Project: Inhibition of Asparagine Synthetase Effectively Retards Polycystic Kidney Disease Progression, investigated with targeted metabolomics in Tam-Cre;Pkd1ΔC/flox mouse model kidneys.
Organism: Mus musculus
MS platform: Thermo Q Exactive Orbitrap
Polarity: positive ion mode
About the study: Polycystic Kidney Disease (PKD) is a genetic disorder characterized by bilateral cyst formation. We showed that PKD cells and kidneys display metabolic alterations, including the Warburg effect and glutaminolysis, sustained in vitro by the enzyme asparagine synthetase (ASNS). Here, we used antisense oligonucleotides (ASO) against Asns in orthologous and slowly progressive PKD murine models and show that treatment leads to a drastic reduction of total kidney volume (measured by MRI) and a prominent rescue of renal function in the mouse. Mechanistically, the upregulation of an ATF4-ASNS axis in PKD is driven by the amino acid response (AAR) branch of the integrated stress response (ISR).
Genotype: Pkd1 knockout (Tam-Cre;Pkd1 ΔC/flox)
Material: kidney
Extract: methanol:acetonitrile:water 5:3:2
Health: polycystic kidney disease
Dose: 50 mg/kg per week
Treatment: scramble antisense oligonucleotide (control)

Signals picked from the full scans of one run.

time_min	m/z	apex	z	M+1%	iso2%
2.12	878.570	9.5e4	-	-	-
2.12	772.585	9.3e4	-	-	-
2.12	593.017	9.2e4	-	-	-
2.12	92.286	9.2e4	-	-	-
2.12	87.512	8.3e4	-	-	-
2.12	704.521	7.5e4	-	-	-
2.12	85.395	7.2e4	-	-	-
2.12	450.262	6.7e4	-	-	-
2.12	92.510	6.6e4	-	-	-
2.12	183.989	5.9e4	-	-	-
2.12	180.990	5.8e4	-	-	-
2.12	535.335	2.7e5	2	65	-
2.12	534.327	1.6e5	-	-	-
2.12	490.301	1.4e5	-	-	-
2.12	192.138	1.3e5	-	-	-
2.12	165.091	1.3e5	-	-	-
2.12	571.035	1.1e5	-	-	-
2.12	230.131	1.0e5	-	-	-
2.12	181.122	9.6e4	-	-	-
2.13	513.322	3.9e5	2	53	-
2.13	573.032	1.9e5	-	-	-
2.13	537.813	1.5e5	2	78	-
2.13	717.526	1.4e5	-	-	-
2.13	446.275	1.2e5	-	-	-
2.13	423.234	9.7e4	-	-	-
2.13	241.180	7.4e4	-	-	-
2.13	87.064	6.1e4	-	-	-
2.13	491.309	3.6e5	2	45	-
2.13	515.800	2.3e5	2	43	-
2.13	493.787	1.7e5	-	-	-
2.13	726.534	9.1e4	-	-	-
2.13	698.439	8.1e4	-	-	-
2.13	572.336	7.8e4	-	-	-
2.13	484.384	6.6e4	-	-	-
2.14	469.296	3.3e5	1	20	-
2.14	471.773	1.9e5	-	-	-
2.14	558.421	1.3e5	-	-	-
2.14	468.368	1.2e5	-	-	-
2.14	288.641	1.0e5	-	-	-
2.14	460.783	9.8e4	-	-	-
2.14	225.149	6.8e4	-	-	-
2.14	920.558	6.3e4	-	-	-
2.14	405.238	5.6e4	-	-	-
2.14	178.123	4.2e5	1	16	-
2.14	311.185	4.1e5	1	18	-
2.14	327.008	3.6e5	-	-	-
2.14	329.005	3.5e5	-	-	-
2.14	348.326	2.1e5	1	22	-
2.14	447.283	1.9e5	-	-	-
2.14	225.196	1.4e5	-	-	-
2.14	876.532	1.3e5	-	-	-
2.14	451.320	1.2e5	-	-	-
2.14	331.002	1.2e5	-	-	-
2.14	423.758	8.9e4	-	-	-
2.14	156.991	6.6e4	-	-	-
2.14	396.332	6.5e4	-	-	-
2.15	198.185	6.9e5	-	-	-
2.15	299.183	4.8e5	-	-	-
2.15	171.138	3.4e5	-	-	-
2.15	277.201	3.3e5	-	-	-
2.15	294.228	2.8e5	-	-	-
2.15	449.760	1.2e5	-	-	-
2.15	253.180	6.0e4	-	-	-
2.15	387.193	1.1e6	1	23	-
2.15	194.154	6.2e5	1	8	-
2.15	474.358	2.7e5	1	34	-
2.15	386.326	2.1e5	-	-	-
2.15	832.506	1.7e5	1	55	-
2.15	90.008	7.9e4	-	-	-
2.15	486.364	5.6e4	-	-	-
2.16	393.286	5.6e5	-	-	-
2.16	128.118	4.6e5	-	-	-
2.16	115.050	3.6e5	-	-	-
2.16	376.259	3.0e5	-	-	-
2.16	788.480	2.8e5	1	44	-
2.16	103.087	2.6e5	-	-	-
2.16	266.284	2.1e5	-	-	-
2.16	409.175	1.9e5	-	-	-
2.16	398.241	1.8e5	-	-	-
2.16	87.055	1.8e5	-	-	-
2.16	404.220	1.7e5	-	-	-
2.16	384.322	1.4e5	-	-	-
2.16	806.531	8.7e4	-	-	-
2.16	118.050	8.2e4	-	-	-
2.16	421.317	8.2e4	-	-	-
2.16	528.411	6.7e4	-	-	-
2.16	140.118	5.8e4	-	-	-
2.16	744.453	3.3e5	1	39	-
2.16	749.409	1.0e5	-	-	-
2.16	688.346	8.7e4	-	-	-
2.16	156.077	6.5e4	-	-	-
2.16	442.337	6.5e4	-	-	-
2.16	572.437	5.5e4	-	-	-
2.16	169.122	5.3e4	-	-	-
2.16	432.238	1.3e6	1	24	-
2.16	437.193	4.3e5	1	30	-
2.16	700.427	3.7e5	-	-	-
2.16	177.055	3.5e5	-	-	-
2.16	458.254	3.1e5	1	39	-
2.16	460.269	2.9e5	-	-	-
2.16	149.023	2.9e5	-	-	-
2.16	494.254	2.7e5	1	30	-
2.16	594.377	2.4e5	1	32	-
2.16	256.300	1.8e5	-	-	-
2.16	594.321	1.2e5	-	-	-
2.16	254.284	1.0e5	-	-	-
2.16	357.348	9.4e4	-	-	-
2.16	235.133	8.4e4	-	-	-
2.17	656.401	3.2e5	1	41	-
2.17	223.096	2.0e5	-	-	-
2.17	249.206	2.0e5	-	-	-
2.17	295.190	1.7e5	-	-	-
2.17	271.188	1.6e5	-	-	-
2.17	255.196	1.0e5	-	-	-
2.17	177.127	9.8e4	-	-	-
2.17	524.277	9.5e4	-	-	-
2.17	661.356	7.1e4	-	-	-
2.17	211.169	6.5e4	-	-	-
2.17	856.583	5.2e4	-	-	-
2.17	371.363	2.8e5	1	25	-
2.17	612.374	2.6e5	1	42	-
2.17	227.201	1.4e5	-	-	-
2.17	99.014	1.3e5	-	-	-
2.18	772.528	5.0e5	1	47	-
2.18	325.321	2.5e5	1	20	-
2.18	568.349	2.0e5	-	-	-
2.18	330.337	1.5e5	-	-	-
2.18	317.189	8.0e4	-	-	-
2.18	161.987	6.5e4	-	-	-
2.18	172.170	2.4e5	-	-	-
2.18	524.322	1.2e5	-	-	-
2.18	500.277	1.1e5	-	-	-
2.18	423.199	8.4e4	-	-	-
2.18	637.468	7.5e4	2	85	-
2.18	586.453	6.9e4	-	-	-
2.19	318.316	3.1e5	1	24	-
2.19	455.385	1.8e5	-	-	-
2.19	412.342	1.2e5	-	-	-
2.19	616.463	1.1e5	-	-	-
2.19	542.427	8.3e4	-	-	-
2.19	570.321	5.8e4	-	-	-
2.19	413.287	5.7e4	-	-	-
2.19	630.479	5.6e4	-	-	-
2.19	879.573	5.2e4	-	-	-
2.19	298.347	4.1e5	1	26	-
2.19	263.082	1.3e5	-	-	-
2.19	201.185	1.1e5	-	-	-
2.19	561.380	8.7e4	-	-	-
2.19	373.295	8.3e4	-	-	-
2.19	201.127	5.9e4	-	-	-
2.20	297.076	1.4e5	-	-	-
2.20	319.058	6.9e4	-	-	-
2.20	450.358	1.0e6	1	26	-
2.20	498.400	1.1e5	-	-	-
2.20	410.348	9.2e4	-	-	-
2.20	539.367	7.8e4	-	-	-
2.20	454.374	1.2e5	-	-	-
2.20	366.292	9.3e4	-	-	-
2.20	517.353	7.8e4	-	-	-
2.20	153.127	7.7e4	-	-	-
2.20	666.434	6.7e4	-	-	-
2.20	459.329	6.0e4	-	-	-
2.21	286.310	1.3e5	-	-	-
2.21	284.168	1.0e5	-	-	-
2.21	818.062	5.3e4	2	66	-
2.21	371.327	1.5e6	1	19	-
2.21	212.201	2.8e5	-	-	-
2.21	256.227	1.4e5	-	-	-
2.21	268.264	6.3e4	-	-	-
2.21	540.411	6.2e4	-	-	-
2.22	281.295	1.5e5	-	-	-
2.22	496.384	7.6e4	-	-	-
2.22	373.257	5.9e4	-	-	-
2.22	191.143	2.1e5	-	-	-
2.22	615.455	9.2e4	-	-	-
2.22	544.406	9.0e4	-	-	-
2.22	452.358	7.8e4	-	-	-
2.22	340.321	5.6e4	-	-	-
2.22	125.107	5.3e4	-	-	-
2.23	99.512	2.2e5	-	-	-
2.23	500.380	8.6e4	-	-	-
2.23	408.332	7.9e4	-	-	-
2.23	390.337	6.1e4	-	-	-
2.23	235.133	5.3e4	-	-	-
2.23	367.332	8.5e4	-	-	-
2.23	302.233	6.9e4	-	-	-
2.24	212.616	1.4e5	-	-	-
2.24	456.353	1.2e5	-	-	-
2.24	337.105	8.7e4	-	-	-
2.24	223.064	8.1e4	-	-	-
2.24	183.080	7.3e4	-	-	-
2.24	68.049	5.7e4	-	-	-
2.24	615.957	5.7e4	-	-	-
2.24	364.306	5.2e4	-	-	-
2.24	242.284	8.0e5	1	18	-
2.24	87.092	7.7e5	-	-	-
2.24	111.092	5.9e5	-	-	-
2.24	219.095	4.1e5	-	-	-
2.24	95.061	2.9e5	-	-	-
2.24	444.368	2.9e5	1	27	-
2.24	412.327	1.2e5	-	-	-
2.24	307.248	1.2e5	-	-	-
2.24	148.087	9.0e4	-	-	-
2.24	324.274	8.2e4	-	-	-
2.24	205.159	6.3e4	-	-	-
2.25	101.035	7.3e5	-	-	-
2.25	123.079	3.5e5	-	-	-
2.25	176.106	1.5e5	-	-	-
2.25	674.505	9.4e4	-	-	-
2.25	368.301	9.4e4	-	-	-
2.25	329.230	7.8e4	-	-	-
2.25	223.169	6.7e4	-	-	-
2.25	188.093	6.2e4	-	-	-
2.25	299.258	3.1e5	-	-	-
2.25	290.610	2.1e5	-	-	-
2.25	422.732	1.8e5	-	-	-
2.25	281.247	1.5e5	-	-	-
2.25	548.275	1.3e5	-	-	-
2.25	319.227	9.6e4	-	-	-
2.25	330.315	7.2e4	-	-	-
2.25	380.331	7.1e4	-	-	-
2.25	426.218	6.1e4	-	-	-
2.25	132.035	5.5e4	-	-	-
2.25	237.185	5.4e4	-	-	-
2.25	720.555	5.2e4	-	-	-
2.26	193.122	4.1e5	-	-	-
2.26	322.184	1.1e5	-	-	-
2.26	90.008	1.1e5	-	-	-
2.26	855.573	9.9e4	-	-	-
2.26	762.505	7.2e4	-	-	-
2.26	346.310	5.6e4	-	-	-
2.26	82.281	5.5e4	-	-	-
2.26	473.345	5.4e4	-	-	-
2.26	413.727	5.4e4	-	-	-
2.26	740.523	1.4e6	1	46	-
2.26	167.070	9.5e5	1	8	-
2.26	766.539	8.7e5	1	53	-
2.26	182.009	7.8e5	-	-	-
2.26	788.523	5.4e5	1	50	-
2.26	402.358	4.4e5	1	31	-
2.26	776.559	3.1e5	1	63	-
2.26	274.184	3.1e5	-	-	-
2.26	744.555	1.9e5	-	-	-
2.26	205.017	1.8e5	-	-	-
2.26	397.725	1.5e5	-	-	-
2.26	476.373	1.5e5	1	38	-
2.26	675.419	1.3e5	2	76	-
2.26	408.257	1.2e5	-	-	-
2.26	468.390	9.8e4	-	-	-
2.26	537.379	9.4e4	-	-	-
2.26	419.250	9.4e4	-	-	-
2.26	470.384	7.9e4	-	-	-
2.26	817.561	6.8e4	-	-	-
2.26	556.442	6.5e4	-	-	-
2.26	349.295	6.5e4	-	-	-
2.26	738.507	5.9e4	-	-	-
2.26	149.060	5.8e4	-	-	-
2.26	559.393	5.6e4	-	-	-
2.27	408.293	2.2e5	1	22	-
2.27	466.329	2.1e5	-	-	-
2.27	653.406	1.8e5	2	70	-
2.27	111.522	1.3e5	-	-	-
2.27	199.169	1.1e5	-	-	-
2.27	230.211	1.0e5	-	-	-
2.27	795.574	8.1e4	-	-	-
2.27	112.520	6.2e4	-	-	-
2.27	512.416	6.0e4	-	-	-
2.27	244.227	8.7e5	1	12	-
2.27	631.393	3.8e5	2	59	-
2.27	611.857	2.9e5	2	58	-
2.27	206.096	2.9e5	-	-	-
2.27	633.870	1.8e5	2	98	-
2.27	515.366	1.8e5	2	59	-
2.27	366.337	1.6e5	-	-	-
2.27	267.159	1.0e5	-	-	-
2.27	593.442	9.8e4	2	72	-
2.27	726.152	9.0e4	-	-	-
2.27	136.022	6.6e4	-	-	-
2.27	415.743	6.5e4	-	-	-
2.27	201.185	5.6e4	-	-	-
2.28	101.035	1.2e6	-	-	-
2.28	97.076	1.1e6	-	-	-
2.28	163.098	9.7e5	-	-	-
2.28	74.096	8.4e5	-	-	-
2.28	74.060	7.0e5	-	-	-
2.28	122.071	6.1e5	-	-	-
2.28	609.379	5.0e5	2	83	-
2.28	151.098	3.4e5	-	-	-
2.28	493.353	2.0e5	2	55	-
2.28	200.093	1.1e5	-	-	-
2.28	128.082	9.6e4	-	-	-
2.28	154.134	9.3e4	-	-	-
2.28	179.129	8.2e4	-	-	-
2.28	181.145	6.8e4	-	-	-
2.28	424.363	6.8e4	-	-	-
2.28	711.812	5.6e4	-	-	-
2.28	587.366	7.9e5	2	74	-
2.28	589.844	4.0e5	2	58	-
2.28	174.128	2.7e5	-	-	-
2.28	88.076	2.5e5	-	-	-
2.28	382.316	2.2e5	-	-	-
2.28	114.103	1.3e5	-	-	-
2.28	387.272	1.2e5	-	-	-
2.28	495.831	1.2e5	-	-	-
2.28	169.145	1.0e5	-	-	-
2.28	119.082	8.5e4	-	-	-
2.28	556.840	8.2e4	-	-	-
2.28	682.461	6.9e4	-	-	-
2.28	183.988	6.1e4	-	-	-
2.28	83.082	5.4e4	-	-	-
2.29	565.353	1.1e6	2	54	-
2.29	567.831	3.6e5	2	70	-
2.29	471.340	3.2e5	2	51	-
2.29	91.054	3.0e5	-	-	-
2.29	338.290	1.8e5	-	-	-
2.29	321.263	1.8e5	-	-	-
2.29	343.245	1.6e5	-	-	-
2.29	652.441	1.2e5	3	97	-
2.29	573.907	7.3e4	-	-	-
2.29	83.334	6.6e4	-	-	-
2.29	234.097	5.7e4	-	-	-
2.29	268.300	1.5e6	1	21	-
2.29	543.340	1.1e6	2	61	-
2.29	545.818	4.8e5	2	64	-
2.29	449.327	3.7e5	2	61	-
2.29	83.083	2.3e5	-	-	-
2.29	524.343	2.2e5	-	-	-
2.29	163.991	9.4e4	-	-	-
2.29	251.128	8.4e4	-	-	-
2.29	512.814	7.6e4	-	-	-
2.29	654.092	6.6e4	3	115	-
2.29	523.805	4.7e5	2	72	-
2.29	502.330	2.0e5	2	54	-
2.29	111.522	1.9e5	-	-	-
2.29	418.748	1.8e5	-	-	-
2.29	451.804	1.6e5	-	-	-
2.29	561.380	1.3e5	-	-	-
2.29	333.345	1.2e5	-	-	-
2.29	667.116	8.9e4	3	119	-
2.30	521.327	9.3e5	2	53	-
2.30	123.079	6.8e5	-	-	-
2.30	501.792	3.7e5	-	-	-
2.30	96.068	2.7e5	-	-	-
2.30	479.778	2.4e5	-	-	-
2.30	429.791	1.7e5	2	36	-
2.30	427.314	1.6e5	2	63	-
2.30	255.232	1.4e5	-	-	-
2.30	327.214	1.1e5	-	-	-
2.30	480.818	1.0e5	-	-	-
2.30	836.592	9.2e4	-	-	-
2.30	602.448	8.1e4	-	-	-
2.30	593.739	7.5e4	-	-	-
2.30	780.474	7.0e4	-	-	-
2.30	114.091	6.2e4	-	-	-
2.30	240.269	5.9e4	-	-	-
2.30	517.353	8.1e5	2	49	-
2.30	499.314	5.2e5	2	81	-
2.30	539.367	4.0e5	-	-	-
2.30	571.429	1.5e5	2	63	-
2.30	638.100	1.3e5	-	-	-
2.30	541.844	1.3e5	-	-	-
2.30	539.868	1.2e5	-	-	-
2.30	648.395	1.2e5	-	-	-
2.30	482.794	1.2e5	-	-	-
2.30	608.414	1.2e5	3	76	-
2.30	604.369	1.1e5	-	-	-
2.30	692.422	9.7e4	-	-	-
2.30	736.448	6.5e4	-	-	-
2.31	519.831	3.3e5	2	71	-
2.31	936.568	3.3e5	1	51	-
2.31	854.546	1.8e5	1	53	-
2.31	514.395	1.3e5	-	-	-
2.31	623.090	1.3e5	3	76	-
2.31	898.574	1.1e5	-	-	-
2.31	410.732	1.0e5	-	-	-
2.31	609.325	8.1e4	-	-	-
2.31	579.064	7.8e4	-	-	-
2.31	91.055	6.5e4	-	-	-
2.31	796.620	6.5e4	-	-	-
2.31	625.076	5.9e4	-	-	-
2.31	502.293	1.4e6	1	24	-
2.31	495.340	1.2e6	2	47	-
2.31	497.818	7.0e5	2	43	-
2.31	892.542	4.7e5	1	39	-
2.31	748.545	2.2e5	-	-	-
2.31	432.199	2.0e5	-	-	-
2.31	897.497	1.5e5	-	-	-
2.31	815.477	1.5e5	-	-	-
2.31	217.105	9.8e4	-	-	-
2.31	709.471	9.6e4	-	-	-
2.31	753.498	7.0e4	-	-	-
2.32	766.495	6.1e5	1	44	-
2.32	848.516	4.7e5	1	43	16
2.32	704.516	3.4e5	1	33	-
2.32	810.521	3.4e5	1	42	25
2.32	771.450	2.2e5	1	45	-
2.32	470.369	1.8e5	-	-	-
2.32	271.227	1.1e5	-	-	-
2.32	853.471	1.1e5	-	-	-
2.32	551.894	7.6e4	-	-	-
